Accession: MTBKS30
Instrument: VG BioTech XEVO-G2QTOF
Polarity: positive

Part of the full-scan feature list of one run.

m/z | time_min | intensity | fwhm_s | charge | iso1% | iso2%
122.924 | 0.82 | 1.6e3 | 2 | - | - | -
206.886 | 0.82 | 9.3e2 | 2 | - | - | -
142.122 | 0.96 | 3.8e3 | 8 | - | - | -
96.081 | 0.96 | 9.3e1 | 4 | - | - | -
143.125 | 0.99 | 3.0e2 | 5 | - | - | -
111.080 | 1.00 | 4.1e2 | 5 | 1 | 14 | -
93.071 | 1.01 | 8.9e1 | 5 | - | - | -
143.127 | 1.03 | 2.2e2 | 4 | - | - | -
93.066 | 1.06 | 7.4e1 | 5 | - | - | -
111.083 | 1.08 | 2.0e2 | 3 | - | - | -
142.105 | 1.11 | 3.5e1 | 2 | - | - | -
143.121 | 1.12 | 5.0e1 | 5 | - | - | -
93.068 | 1.13 | 5.0e1 | 3 | - | - | -
181.050 | 1.36 | 6.1e1 | 2 | - | - | -
310.090 | 1.36 | 6.2e1 | 2 | - | - | -
144.009 | 1.36 | 5.1e1 | 4 | - | - | -
308.092 | 1.37 | 4.7e2 | 8 | - | - | -
76.024 | 1.37 | 1.1e2 | 2 | - | - | -
179.049 | 1.38 | 6.9e2 | 3 | - | - | -
233.057 | 1.38 | 1.9e2 | 3 | - | - | -
84.043 | 1.38 | 1.1e2 | 3 | - | - | -
76.019 | 1.39 | 1.6e2 | 1 | - | - | -
116.017 | 1.39 | 1.4e2 | 3 | - | - | -
308.088 | 1.40 | 5.1e2 | 3 | - | - | -
309.098 | 1.40 | 6.8e1 | 4 | - | - | -
162.021 | 1.40 | 2.5e2 | 3 | - | - | -
144.010 | 1.40 | 1.1e2 | 2 | - | - | -
130.049 | 1.40 | 1.5e2 | 2 | - | - | -
143.126 | 1.56 | 8.1e1 | 2 | - | - | -
93.069 | 1.59 | 8.6e1 | 3 | - | - | -
93.072 | 1.59 | 2.7e1 | 3 | - | - | -
143.130 | 1.63 | 6.8e1 | 4 | - | - | -
143.136 | 1.67 | 6.7e1 | 1 | - | - | -
143.125 | 1.67 | 2.2e2 | 1 | - | - | -
124.111 | 1.71 | 2.1e1 | 1 | - | - | -
91.056 | 1.71 | 4.3e1 | 1 | - | - | -
111.083 | 1.71 | 4.7e2 | 1 | - | - | -
93.074 | 1.71 | 1.0e2 | 1 | - | - | -
112.080 | 1.72 | 4.6e1 | 1 | - | - | -
112.085 | 1.73 | 1.0e2 | 3 | - | - | -
93.069 | 1.73 | 2.3e2 | 4 | - | - | -
142.122 | 1.74 | 3.5e3 | 6 | 1 | 10 | -
111.080 | 1.74 | 6.8e2 | 3 | - | - | -
93.066 | 1.74 | 1.2e2 | 2 | - | - | -
112.078 | 1.75 | 3.9e1 | 3 | - | - | -
86.098 | 1.86 | 1.9e2 | 6 | - | - | -
132.100 | 1.86 | 8.5e1 | 4 | - | - | -
86.094 | 1.88 | 1.9e2 | 2 | - | - | -
109.066 | 1.95 | 1.7e2 | 2 | - | - | -
127.074 | 1.96 | 7.2e1 | 2 | - | - | -
122.095 | 1.96 | 5.7e1 | 4 | - | - | -
141.110 | 1.98 | 4.5e1 | 2 | - | - | -
200.128 | 1.99 | 7.4e2 | 4 | 1 | 15 | -
98.060 | 1.99 | 1.0e2 | 1 | - | - | -
140.106 | 1.99 | 4.6e2 | 3 | - | - | -
201.125 | 2.00 | 4.9e1 | 3 | - | - | -
109.063 | 2.01 | 2.3e2 | 3 | - | - | -
93.067 | 2.10 | 2.7e1 | 4 | - | - | -
184.137 | 2.11 | 2.0e2 | 3 | - | - | -
124.110 | 2.11 | 1.5e2 | 3 | - | - | -
120.082 | 2.27 | 4.8e2 | 3 | - | - | -
220.118 | 2.42 | 6.1e1 | 2 | - | - | -
163.038 | 2.47 | 1.9e2 | 2 | - | - | -
79.053 | 2.65 | 7.3e1 | 5 | - | - | -
163.039 | 2.69 | 4.7e3 | 4 | 1 | 8 | -
145.028 | 2.69 | 1.8e3 | 4 | 1 | 10 | -
135.044 | 2.69 | 1.3e3 | 4 | 1 | 13 | -
117.033 | 2.69 | 9.0e2 | 5 | 1 | 15 | -
89.038 | 2.69 | 8.8e2 | 4 | - | - | -
107.051 | 2.70 | 1.6e2 | 3 | - | - | -
146.029 | 2.71 | 1.9e2 | 2 | - | - | -
135.042 | 2.75 | 1.9e2 | 2 | - | - | -
164.044 | 2.76 | 5.3e1 | 3 | - | - | -
146.033 | 2.76 | 4.4e1 | 3 | - | - | -
117.029 | 2.79 | 7.4e1 | 2 | - | - | -
465.103 | 2.88 | 2.5e2 | 1 | - | - | -
304.050 | 2.91 | 8.2e1 | 1 | - | - | -
773.229 | 2.92 | 3.6e2 | 1 | - | - | -
467.121 | 2.92 | 7.0e1 | 1 | - | - | -
466.095 | 2.93 | 6.7e1 | 2 | - | - | -
303.051 | 2.93 | 8.4e2 | 3 | - | - | -
627.173 | 2.93 | 1.8e2 | 1 | - | - | -
627.156 | 2.93 | 3.3e2 | 1 | - | - | -
773.203 | 2.93 | 2.9e2 | 2 | - | - | -
466.084 | 2.93 | 6.5e1 | 1 | - | - | -
465.107 | 2.93 | 7.6e2 | 1 | - | - | -
129.056 | 2.93 | 3.2e1 | 2 | - | - | -
465.098 | 2.94 | 5.9e2 | 3 | - | - | -
773.216 | 2.94 | 4.7e2 | 3 | - | - | -
774.206 | 2.94 | 1.5e2 | 3 | - | - | -
467.096 | 2.94 | 7.0e1 | 1 | - | - | -
775.231 | 2.94 | 5.7e1 | 1 | - | - | -
466.115 | 2.94 | 2.2e2 | 1 | - | - | -
774.232 | 2.95 | 1.1e2 | 3 | - | - | -
757.249 | 3.03 | 1.8e2 | 3 | - | - | -
287.055 | 3.03 | 2.1e3 | 4 | - | - | -
449.108 | 3.03 | 2.0e3 | 3 | 1 | 18 | -
757.221 | 3.03 | 9.7e2 | 3 | - | - | -
611.164 | 3.04 | 5.6e2 | 3 | 1 | 31 | -
596.182 | 3.04 | 5.9e1 | 2 | - | - | -
611.173 | 3.05 | 4.2e2 | 1 | - | - | -
288.060 | 3.05 | 3.2e2 | 3 | - | - | -
451.102 | 3.05 | 9.0e1 | 1 | - | - | -
147.064 | 3.05 | 4.4e1 | 4 | - | - | -
595.166 | 3.06 | 2.1e2 | 3 | - | - | -
759.242 | 3.06 | 9.8e1 | 4 | - | - | -
757.260 | 3.08 | 7.3e1 | 2 | - | - | -
596.158 | 3.08 | 3.8e1 | 3 | - | - | -
450.107 | 3.08 | 1.5e2 | 2 | - | - | -
758.243 | 3.08 | 1.0e2 | 4 | - | - | -
757.219 | 3.14 | 1.1e3 | 4 | 1 | 40 | 17
758.207 | 3.14 | 2.4e2 | 3 | - | - | -
449.107 | 3.14 | 1.9e3 | 4 | - | - | -
611.159 | 3.14 | 4.2e2 | 4 | - | - | -
147.068 | 3.14 | 3.7e1 | 4 | - | - | -
287.055 | 3.15 | 2.1e3 | 4 | 1 | 17 | -
611.175 | 3.15 | 2.2e2 | 2 | - | - | -
595.167 | 3.15 | 1.8e2 | 3 | - | - | -
129.054 | 3.15 | 1.0e2 | 1 | - | - | -
451.115 | 3.16 | 1.2e2 | 1 | - | - | -
147.060 | 3.16 | 2.4e1 | 2 | - | - | -
288.062 | 3.17 | 2.0e2 | 1 | - | - | -
289.065 | 3.17 | 1.0e2 | 2 | - | - | -
117.033 | 3.20 | 1.4e2 | 2 | - | - | -
89.041 | 3.20 | 5.7e1 | 3 | - | - | -
149.063 | 3.21 | 7.1e1 | 1 | - | - | -
177.061 | 3.23 | 6.3e1 | 2 | - | - | -
145.027 | 3.23 | 2.6e2 | 3 | - | - | -
177.051 | 3.23 | 2.4e2 | 3 | - | - | -
236.179 | 3.52 | 2.1e2 | 1 | - | - | -
235.181 | 3.52 | 1.3e3 | 3 | - | - | -
86.096 | 3.52 | 9.6e2 | 3 | 1 | 10 | -
236.180 | 3.54 | 1.2e2 | 2 | - | - | -
124.111 | 3.76 | 1.2e2 | 4 | - | - | -
466.106 | 3.90 | 2.8e2 | 1 | - | - | -
449.109 | 3.90 | 8.2e1 | 4 | - | - | -
611.161 | 3.91 | 9.2e2 | 4 | - | - | -
129.053 | 3.91 | 2.4e2 | 2 | - | - | -
303.049 | 3.91 | 6.3e3 | 5 | 1 | 19 | -
613.168 | 3.91 | 6.7e1 | 3 | - | - | -
465.102 | 3.92 | 9.6e2 | 4 | - | - | -
85.027 | 3.92 | 2.1e2 | 4 | - | - | -
147.064 | 3.92 | 8.5e1 | 4 | - | - | -
450.113 | 4.08 | 5.3e1 | 3 | - | - | -
287.055 | 4.09 | 1.8e3 | 3 | - | - | -
595.174 | 4.09 | 1.2e2 | 4 | - | - | -
129.055 | 4.18 | 1.9e2 | 3 | - | - | -
287.054 | 4.18 | 5.3e3 | 3 | 1 | 19 | 4
449.106 | 4.19 | 7.5e2 | 3 | 1 | 16 | -
129.051 | 4.19 | 1.5e2 | 3 | - | - | -
85.030 | 4.19 | 9.7e1 | 6 | - | - | -
595.163 | 4.19 | 7.2e2 | 3 | - | - | -
85.026 | 4.19 | 1.1e2 | 3 | - | - | -
71.049 | 4.20 | 1.3e2 | 2 | - | - | -
596.187 | 4.20 | 9.8e1 | 3 | - | - | -
147.062 | 4.22 | 6.7e1 | 5 | - | - | -
133.101 | 4.35 | 9.9e1 | 3 | - | - | -
109.101 | 4.54 | 4.8e1 | 2 | - | - | -
608.282 | 4.60 | 1.9e2 | 3 | - | - | -
590.265 | 4.60 | 1.0e2 | 3 | - | - | -
404.200 | 4.62 | 4.6e1 | 2 | - | - | -
591.280 | 4.63 | 1.2e2 | 3 | - | - | -
590.281 | 4.64 | 2.2e2 | 4 | - | - | -
792.298 | 4.95 | 5.7e1 | 1 | - | - | -
645.283 | 4.95 | 4.0e1 | 5 | - | - | -
811.372 | 4.95 | 2.2e2 | 4 | - | - | -
813.350 | 4.95 | 6.1e1 | 4 | - | - | -
810.343 | 4.96 | 1.3e3 | 3 | 1 | 66 | 22
793.337 | 4.96 | 9.5e1 | 3 | - | - | -
459.192 | 4.96 | 8.8e1 | 2 | - | - | -
717.321 | 4.96 | 4.1e1 | 4 | - | - | -
169.084 | 4.97 | 9.2e1 | 4 | - | - | -
664.300 | 4.97 | 3.6e1 | 4 | - | - | -
274.100 | 5.00 | 5.0e1 | 4 | - | - | -
811.335 | 5.01 | 2.1e2 | 2 | - | - | -
810.328 | 5.01 | 1.5e2 | 1 | - | - | -
591.274 | 5.22 | 1.4e2 | 4 | - | - | -
283.166 | 5.22 | 8.2e1 | 5 | - | - | -
422.195 | 5.22 | 5.0e2 | 3 | - | - | -
608.290 | 5.24 | 7.7e2 | 2 | - | - | -
590.282 | 5.24 | 6.0e2 | 3 | - | - | -
173.099 | 5.24 | 7.1e1 | 4 | - | - | -
122.026 | 5.24 | 3.7e2 | 2 | - | - | -
301.173 | 5.24 | 1.4e2 | 3 | - | - | -
284.172 | 5.24 | 7.0e1 | 2 | - | - | -
423.206 | 5.25 | 1.4e2 | 3 | - | - | -
610.286 | 5.25 | 1.3e2 | 2 | - | - | -
423.185 | 5.26 | 6.9e1 | 4 | - | - | -
169.089 | 5.28 | 9.0e1 | 7 | - | - | -
461.226 | 5.28 | 8.9e1 | 5 | - | - | -
794.353 | 5.29 | 5.1e3 | 2 | 1 | 41 | -
777.347 | 5.29 | 6.3e2 | 2 | - | - | -
647.299 | 5.29 | 1.9e2 | 2 | - | - | -
145.059 | 5.29 | 5.1e2 | 2 | - | - | -
415.228 | 5.29 | 7.8e1 | 5 | - | - | -
739.365 | 5.36 | 5.3e1 | 2 | - | - | -
737.331 | 5.37 | 1.0e3 | 3 | 1 | 53 | 16
719.319 | 5.37 | 2.0e2 | 3 | - | - | -
122.027 | 5.37 | 4.9e1 | 2 | - | - | -
283.167 | 5.37 | 3.9e1 | 2 | - | - | -
739.312 | 5.38 | 9.2e1 | 3 | - | - | -
123.081 | 5.57 | 3.2e2 | 5 | - | - | -
109.063 | 5.57 | 3.4e1 | 6 | - | - | -
125.096 | 5.59 | 1.7e2 | 6 | - | - | -
169.081 | 5.59 | 1.2e2 | 6 | - | - | -
169.083 | 5.70 | 4.3e1 | 3 | - | - | -
125.097 | 5.71 | 5.5e1 | 2 | - | - | -
123.078 | 5.73 | 7.4e1 | 5 | - | - | -
125.096 | 5.84 | 2.0e2 | 8 | - | - | -
263.144 | 5.84 | 7.5e1 | 7 | - | - | -
123.079 | 5.86 | 2.9e2 | 6 | - | - | -
398.220 | 5.86 | 6.4e1 | 5 | - | - | -
151.079 | 5.86 | 6.2e1 | 6 | - | - | -
169.085 | 5.87 | 2.0e3 | 7 | - | - | -
567.226 | 5.87 | 1.7e3 | 6 | 1 | 39 | 8
549.208 | 5.87 | 1.6e2 | 8 | - | - | -
531.200 | 5.87 | 1.6e2 | 6 | - | - | -
433.234 | 5.87 | 1.1e2 | 5 | - | - | -
125.061 | 5.87 | 8.9e1 | 5 | - | - | -
415.221 | 5.87 | 6.1e1 | 7 | - | - | -
381.132 | 5.88 | 7.0e1 | 6 | - | - | -
123.085 | 5.94 | 8.9e1 | 2 | - | - | -
123.078 | 6.25 | 7.4e1 | 4 | - | - | -
125.096 | 6.25 | 1.0e2 | 2 | - | - | -
169.084 | 6.29 | 4.3e1 | 2 | - | - | -
283.166 | 6.87 | 6.5e2 | 5 | - | - | -
973.531 | 6.89 | 1.0e3 | 4 | 1 | 88 | -
169.086 | 6.89 | 6.4e2 | 4 | - | - | -
451.254 | 6.89 | 2.5e2 | 3 | - | - | -
265.155 | 6.89 | 2.3e2 | 4 | - | - | -
433.232 | 6.89 | 2.3e2 | 5 | - | - | -
150.025 | 7.42 | 4.4e1 | 3 | - | - | -
149.022 | 7.44 | 4.0e2 | 2 | - | - | -
109.099 | 10.87 | 1.2e2 | 1 | - | - | -
95.084 | 10.88 | 7.4e1 | 3 | - | - | -
124.112 | 11.03 | 1.4e2 | 3 | - | - | -
124.114 | 11.10 | 2.4e2 | 5 | - | - | -
93.066 | 11.10 | 3.5e1 | 6 | - | - | -
224.163 | 11.16 | 2.9e2 | 27 | - | - | -
124.109 | 11.32 | 1.3e2 | 11 | - | - | -
124.113 | 11.42 | 1.2e2 | 5 | - | - | -
224.158 | 11.55 | 1.5e2 | 6 | - | - | -
124.109 | 11.60 | 1.0e2 | 9 | - | - | -
224.165 | 11.66 | 1.7e2 | 7 | - | - | -
226.183 | 11.76 | 6.2e1 | 6 | - | - | -
224.164 | 11.81 | 1.8e2 | 6 | - | - | -
226.183 | 11.96 | 2.8e1 | 7 | - | - | -
224.165 | 12.01 | 1.7e2 | 8 | - | - | -
224.153 | 12.24 | 5.4e1 | 7 | - | - | -
124.112 | 12.25 | 1.4e2 | 2 | - | - | -
226.184 | 12.38 | 3.9e1 | 4 | - | - | -
224.164 | 12.44 | 1.8e2 | 7 | - | - | -
224.160 | 12.57 | 1.7e2 | 3 | - | - | -
124.112 | 12.62 | 1.8e2 | 5 | - | - | -
97.968 | 13.33 | 7.5e1 | 6 | - | - | -
97.970 | 13.49 | 3.9e1 | 4 | - | - | -
97.969 | 13.74 | 4.2e1 | 5 | - | - | -
97.966 | 13.80 | 5.0e1 | 2 | - | - | -
97.971 | 14.67 | 2.6e1 | 4 | - | - | -
